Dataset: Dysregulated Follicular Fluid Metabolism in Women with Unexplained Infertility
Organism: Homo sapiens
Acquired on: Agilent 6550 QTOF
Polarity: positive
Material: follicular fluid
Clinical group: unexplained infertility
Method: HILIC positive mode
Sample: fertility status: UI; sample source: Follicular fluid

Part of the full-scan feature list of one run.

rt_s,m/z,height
1296,223.1535,1.7e3
1300,373.1192,3.1e3
1300,357.1457,3.0e3
1300,323.1631,1.9e3
1300,495.2623,1.7e3
1304,475.2914,5.7e3
1304,537.3021,1.8e3
1304,527.4287,1.5e3
1310,103.0199,1.7e3
1310,358.1434,1.6e3
1313,592.4545,2.9e3
1313,385.1779,2.6e3
1313,401.1493,2.3e3
1313,371.3552,2.2e3
1313,628.4536,2.1e3
1313,115.1224,1.8e3
1313,551.3215,1.6e3
1318,371.1602,2.6e3
1318,795.7185,1.6e3
1327,207.1227,2.0e3
1327,226.1778,1.9e3
1327,157.1142,1.6e3
1331,169.0959,1.8e3
1335,155.0984,1.6e3
1339,366.2011,2.0e3
1339,448.2546,1.7e3
1344,280.1794,1.9e3
1352,454.2650,1.8e3
